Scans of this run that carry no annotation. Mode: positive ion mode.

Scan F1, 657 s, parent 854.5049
# mz,norm. int. %
184.074,100.0
86.097,19.5
185.077,11.7
125.000,9.4
60.082,3.6
91.929,3.5
146.981,3.5
780.552,3.3
186.078,2.5
87.100,2.0

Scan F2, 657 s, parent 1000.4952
# mz,norm. int. %
184.074,100.0
86.097,23.4
125.000,13.4
1000.494,11.2
942.581,5.9
185.077,4.4
104.107,2.4
71.074,2.4
964.517,2.2
98.985,2.0

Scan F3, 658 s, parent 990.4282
# mz,norm. int. %
184.074,100.0
86.097,21.1
125.000,13.5
990.442,9.1
185.077,6.3
104.107,2.3
98.985,2.1

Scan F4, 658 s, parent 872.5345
# mz,norm. int. %
184.074,100.0
86.097,20.4
872.537,12.6
125.000,10.4
185.077,3.2
146.982,2.4

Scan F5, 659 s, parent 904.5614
# mz,norm. int. %
184.074,100.0
86.097,19.3
904.561,11.0
125.000,9.6
185.077,4.0
71.073,2.1
91.931,2.1

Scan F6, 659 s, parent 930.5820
# mz,norm. int. %
184.074,100.0
86.097,19.6
125.000,12.6
872.537,12.0
185.077,6.5
873.543,5.3
91.934,4.4
91.927,2.7

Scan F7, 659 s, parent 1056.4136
# mz,norm. int. %
184.074,100.0
86.097,23.6
1056.414,17.9
125.000,15.9
185.077,4.5
104.108,3.2

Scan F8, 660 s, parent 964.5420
# mz,norm. int. %
184.074,100.0
86.097,26.2
964.548,16.2
709.540,12.3
125.000,11.6
185.077,6.1
146.982,4.4
928.565,4.2
71.074,3.6

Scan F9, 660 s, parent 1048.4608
# mz,norm. int. %
184.074,100.0
86.097,26.7
125.000,15.8
198.089,7.7
185.077,6.7
91.934,4.1
98.985,3.3
104.107,2.4
87.100,2.4
91.927,2.4

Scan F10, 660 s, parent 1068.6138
# mz,norm. int. %
184.074,100.0
86.097,20.8
125.000,12.1
1010.568,11.7
185.078,4.8
1011.573,4.4
98.985,3.0
104.108,2.7
1009.556,2.5

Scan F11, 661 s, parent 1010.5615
# mz,norm. int. %
184.074,100.0
86.097,22.1
125.000,12.7
1010.566,11.0
185.077,5.8
974.590,4.0
198.090,3.1
71.074,2.2

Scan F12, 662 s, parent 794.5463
# mz,norm. int. %
184.074,100.0
86.097,21.5
794.547,19.3
125.000,10.4
185.078,4.7
60.082,4.1
91.930,2.9

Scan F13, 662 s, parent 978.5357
# mz,norm. int. %
184.074,100.0
86.097,25.2
125.000,12.4
978.541,10.8
198.090,4.6
185.077,4.5
91.932,3.1
942.572,2.7
920.524,2.5
71.074,2.1

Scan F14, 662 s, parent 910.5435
# mz,norm. int. %
184.074,100.0
86.097,20.8
125.000,10.6
910.532,6.7
198.089,5.9
185.077,5.3
852.582,2.9
874.563,2.2
851.570,2.1

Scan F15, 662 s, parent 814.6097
# mz,norm. int. %
184.074,100.0
86.097,18.9
125.000,10.4
756.553,9.4
185.077,5.0
60.082,4.2
59.061,3.9
757.556,3.8

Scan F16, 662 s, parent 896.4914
# mz,norm. int. %
184.074,100.0
86.097,18.4
896.493,12.4
125.000,10.6
185.077,5.4

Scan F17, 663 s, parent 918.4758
# mz,norm. int. %
184.074,100.0
86.097,34.6
918.463,27.1
146.982,21.7
625.480,17.7
125.000,13.5
626.486,9.2
859.400,6.5
71.074,4.8
185.077,3.8
860.400,2.6
91.929,2.5
611.458,2.4
627.480,2.1

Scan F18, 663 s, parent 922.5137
# mz,norm. int. %
184.074,100.0
86.097,20.3
125.000,10.8
922.516,8.7
185.077,5.4
71.074,2.2

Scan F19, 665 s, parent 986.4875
# mz,norm. int. %
184.074,100.0
86.097,22.2
986.493,17.3
125.000,14.7
918.476,6.6
185.078,6.3
146.981,3.6
71.074,3.5
625.482,2.7
919.471,2.5

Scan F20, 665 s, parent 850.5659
# mz,norm. int. %
184.074,100.0
86.097,21.1
125.000,11.0
850.571,9.8
185.077,5.8
60.082,3.2
146.982,3.0

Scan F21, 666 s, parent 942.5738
# mz,norm. int. %
184.074,100.0
86.097,19.8
125.000,13.0
942.579,12.1
185.077,3.0
906.602,2.1

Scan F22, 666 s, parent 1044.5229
# mz,norm. int. %
184.074,100.0
1044.522,27.6
86.097,27.2
125.000,17.3
198.089,8.2
185.077,5.7
98.985,4.0
139.015,3.1
104.107,2.3
986.497,2.3

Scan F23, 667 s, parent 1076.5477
# mz,norm. int. %
184.074,100.0
1076.550,24.1
86.097,22.4
125.000,15.0
185.077,5.4
98.985,2.9

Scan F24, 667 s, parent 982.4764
# mz,norm. int. %
184.074,100.0
86.097,27.7
982.491,17.7
125.000,12.6
185.077,6.1
71.074,3.2
946.511,2.8
104.107,2.7
198.090,2.6
98.985,2.1

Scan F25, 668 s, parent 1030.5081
# mz,norm. int. %
184.074,100.0
86.097,27.6
1030.516,21.3
125.000,14.7
739.550,8.5
185.077,6.7
994.549,4.0
740.552,2.8

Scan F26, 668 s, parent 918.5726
# mz,norm. int. %
184.074,100.0
86.097,25.6
125.000,11.4
146.982,9.1
918.578,7.3
625.481,6.5
859.401,3.6
626.486,3.5
185.077,3.3
198.090,3.2
71.074,2.7

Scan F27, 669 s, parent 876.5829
# mz,norm. int. %
184.074,100.0
86.097,19.4
125.000,11.3
185.077,7.4
91.930,2.1

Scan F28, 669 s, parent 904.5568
# mz,norm. int. %
184.074,100.0
86.097,17.2
125.000,10.9
904.563,9.2
185.077,4.2

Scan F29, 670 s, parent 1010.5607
# mz,norm. int. %
184.074,100.0
86.097,21.1
125.000,12.6
1010.569,10.4
185.077,5.4
974.588,4.4
198.089,2.9
71.074,2.4
98.985,2.2

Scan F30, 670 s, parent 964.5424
# mz,norm. int. %
184.074,100.0
86.097,29.7
964.546,21.7
125.000,16.3
709.539,15.3
91.931,8.7
185.078,5.4
146.982,5.2
71.074,3.6
905.480,3.4
928.571,3.1

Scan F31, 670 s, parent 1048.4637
# mz,norm. int. %
184.074,100.0
1048.477,30.6
86.097,28.9
125.000,14.9
185.077,6.9
198.089,5.2

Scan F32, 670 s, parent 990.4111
# mz,norm. int. %
184.074,100.0
86.097,22.1
125.000,13.1
185.078,6.1
91.928,2.8
71.074,2.5

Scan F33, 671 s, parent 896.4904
# mz,norm. int. %
184.074,100.0
86.097,19.0
896.494,11.8
125.000,10.4
185.077,5.5

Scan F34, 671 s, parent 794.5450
# mz,norm. int. %
184.074,100.0
86.097,22.7
794.547,21.0
125.000,11.2
60.082,3.7
185.077,3.0
91.931,2.2

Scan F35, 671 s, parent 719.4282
# mz,norm. int. %
184.074,100.0
719.426,57.0
86.097,18.4
125.000,10.5
91.930,5.3
59.061,3.9
60.082,3.4
79.938,2.7
104.108,2.6

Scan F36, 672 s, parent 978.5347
# mz,norm. int. %
184.074,100.0
86.097,22.5
125.000,11.9
978.541,8.5
920.578,7.1
185.077,5.1
198.089,4.3
919.587,2.7
98.985,2.2
942.555,2.0

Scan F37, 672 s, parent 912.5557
# mz,norm. int. %
184.074,100.0
86.097,21.5
912.553,14.1
125.000,13.0
185.078,5.8
198.090,3.3

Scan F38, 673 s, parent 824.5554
# mz,norm. int. %
184.074,100.0
86.097,18.3
824.557,10.4
125.000,9.7
60.082,3.3
185.077,3.3

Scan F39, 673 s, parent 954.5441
# mz,norm. int. %
184.074,100.0
896.493,21.3
86.097,17.8
125.000,11.6
897.496,7.4
185.077,6.0
895.494,3.3
91.930,2.1

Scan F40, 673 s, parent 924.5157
# mz,norm. int. %
184.074,100.0
86.097,21.9
125.000,11.2
185.077,8.2
924.514,5.9
87.100,2.1

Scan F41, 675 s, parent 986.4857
# mz,norm. int. %
184.074,100.0
86.097,27.7
986.494,17.9
125.000,15.8
918.478,7.0
185.077,5.0
146.982,4.1
104.107,2.9
71.074,2.8
919.476,2.7

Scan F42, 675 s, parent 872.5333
# mz,norm. int. %
184.074,100.0
86.097,21.6
125.000,10.5
872.536,10.5
185.077,3.1
146.982,2.3

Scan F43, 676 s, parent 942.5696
# mz,norm. int. %
184.074,100.0
86.097,22.1
942.572,15.5
125.000,11.4
685.540,3.3
146.982,3.0
185.077,2.8
686.540,2.6
906.601,2.3
71.074,2.2

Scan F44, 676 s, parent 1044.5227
# mz,norm. int. %
184.074,100.0
86.097,27.3
1044.524,25.1
125.000,15.9
198.089,8.8
185.077,5.1
1008.535,2.4
139.016,2.2

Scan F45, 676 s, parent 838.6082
# mz,norm. int. %
184.074,100.0
86.097,16.8
780.554,13.0
125.000,9.4
781.555,4.0
60.082,3.2
185.077,2.7

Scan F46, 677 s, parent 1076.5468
# mz,norm. int. %
184.074,100.0
1076.550,25.1
86.097,23.6
125.000,13.8
185.077,5.6
98.985,3.7

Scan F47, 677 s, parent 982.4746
# mz,norm. int. %
184.074,100.0
86.097,26.5
982.485,14.7
125.000,11.9
185.078,5.4
198.089,4.4
71.074,3.3
98.985,2.1
104.107,2.1
946.507,2.1

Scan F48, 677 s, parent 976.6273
# mz,norm. int. %
184.074,100.0
86.097,19.2
918.578,14.3
125.000,12.4
919.583,5.5
198.089,4.1
185.077,3.5
91.930,2.3

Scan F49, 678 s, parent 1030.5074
# mz,norm. int. %
184.074,100.0
86.097,26.7
1030.514,25.2
125.000,11.0
739.546,7.2
185.078,5.9
994.556,4.5

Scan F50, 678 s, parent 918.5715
# mz,norm. int. %
184.074,100.0
86.097,18.9
125.000,10.7
185.077,3.3
198.089,3.2

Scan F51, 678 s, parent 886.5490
# mz,norm. int. %
184.074,100.0
86.097,24.4
886.549,17.9
125.000,12.0
198.089,5.6
185.077,3.8
71.074,2.6
104.107,2.2

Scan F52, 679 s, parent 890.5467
# mz,norm. int. %
184.074,100.0
86.097,23.5
890.547,13.1
125.000,12.0
185.077,6.2
198.090,5.0
87.100,2.0

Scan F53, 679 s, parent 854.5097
# mz,norm. int. %
184.074,100.0
86.097,19.0
125.000,10.8
185.077,8.5
60.082,3.6
104.107,2.5
854.519,2.2

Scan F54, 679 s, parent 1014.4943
# mz,norm. int. %
184.074,100.0
86.097,23.9
125.000,16.1
185.077,8.6
71.074,2.8
198.089,2.5

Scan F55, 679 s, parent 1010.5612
# mz,norm. int. %
184.074,100.0
86.097,23.7
125.000,13.8
1010.572,9.8
185.077,5.1
974.589,3.5
198.090,2.8
71.074,2.3
98.985,2.2
104.107,2.1

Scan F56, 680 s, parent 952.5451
# mz,norm. int. %
184.074,100.0
894.497,20.3
86.097,18.3
125.000,11.2
895.499,7.8
185.077,4.2
104.107,2.1
91.934,2.1

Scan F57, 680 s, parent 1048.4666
# mz,norm. int. %
184.074,100.0
1048.474,32.3
86.097,30.9
125.000,16.5
198.089,6.2
185.078,5.9
98.985,2.9
91.930,2.3

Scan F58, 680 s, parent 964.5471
# mz,norm. int. %
184.074,100.0
86.097,27.7
964.548,21.6
125.000,13.4
709.538,12.9
185.077,6.1
146.982,5.3
905.478,4.6
91.933,2.6
896.514,2.3
71.074,2.2
928.573,2.1

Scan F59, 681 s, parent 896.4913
# mz,norm. int. %
184.074,100.0
86.097,19.9
896.494,11.6
125.000,10.9
185.077,5.6

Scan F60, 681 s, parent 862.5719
# mz,norm. int. %
184.074,100.0
86.097,21.1
125.000,11.6
862.579,10.2
643.527,6.0
185.077,5.9
146.982,3.5
60.082,2.7
644.533,2.4
91.934,2.3
71.074,2.3

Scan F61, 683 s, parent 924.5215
# mz,norm. int. %
184.074,100.0
86.097,19.9
125.000,11.8
924.527,10.7
185.077,8.1
104.108,2.1

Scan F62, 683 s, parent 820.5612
# mz,norm. int. %
184.074,100.0
86.097,22.1
820.560,17.2
125.000,10.6
784.587,6.4
91.929,4.4
60.081,4.2
59.061,2.2

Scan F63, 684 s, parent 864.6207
# mz,norm. int. %
184.074,100.0
86.097,17.7
125.000,10.2
806.568,7.3
185.077,4.7
60.082,3.4
71.073,2.4
807.571,2.4

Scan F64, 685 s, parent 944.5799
# mz,norm. int. %
184.074,100.0
86.097,22.1
944.584,13.1
125.000,12.6
185.077,5.5

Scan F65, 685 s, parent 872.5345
# mz,norm. int. %
184.074,100.0
86.097,18.9
872.536,11.7
125.000,10.4
185.077,3.7

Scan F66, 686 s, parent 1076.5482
# mz,norm. int. %
184.074,100.0
1076.551,26.6
86.097,22.5
125.000,15.1
185.077,5.5
91.929,3.6
98.985,3.1
104.108,3.0

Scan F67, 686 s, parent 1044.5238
# mz,norm. int. %
184.074,100.0
86.097,29.1
1044.521,24.4
125.000,15.9
198.089,8.9
91.932,7.1
185.078,5.4
98.984,3.2

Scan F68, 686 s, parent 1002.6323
# mz,norm. int. %
184.074,100.0
86.097,21.9
944.583,13.4
125.000,11.7
185.077,6.4
945.575,5.9
71.074,3.4
943.572,2.8

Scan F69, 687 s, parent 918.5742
# mz,norm. int. %
184.074,100.0
86.097,20.7
918.580,15.3
125.000,12.5
185.077,3.2

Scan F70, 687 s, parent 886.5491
# mz,norm. int. %
184.074,100.0
86.097,23.4
886.550,21.7
125.000,11.4
198.089,6.5
185.077,3.3
104.108,2.2

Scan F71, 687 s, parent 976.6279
# mz,norm. int. %
184.074,100.0
86.097,21.2
918.577,18.0
125.000,11.9
919.582,6.0
185.078,3.9
198.090,2.3

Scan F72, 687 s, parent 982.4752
# mz,norm. int. %
184.074,100.0
86.097,24.8
982.487,15.8
125.000,13.4
185.077,7.2
198.090,4.6
924.530,3.9
91.930,3.6
71.074,2.8
946.502,2.0

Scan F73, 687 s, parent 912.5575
# mz,norm. int. %
184.074,100.0
86.097,20.9
125.000,11.0
185.077,6.2
912.552,5.5
91.932,3.8
855.501,2.0

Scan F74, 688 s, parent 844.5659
# mz,norm. int. %
184.074,100.0
86.097,20.1
125.000,12.9
844.562,6.4
185.077,5.9
60.081,4.7
808.582,3.0

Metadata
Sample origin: Homo sapiens
MS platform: Q-Exactive
Preparation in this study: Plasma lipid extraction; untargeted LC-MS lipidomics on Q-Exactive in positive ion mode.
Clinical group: early-stage lung cancer
Method: positive mode LC-MS, Q-Exactive
Material: plasma
Dataset: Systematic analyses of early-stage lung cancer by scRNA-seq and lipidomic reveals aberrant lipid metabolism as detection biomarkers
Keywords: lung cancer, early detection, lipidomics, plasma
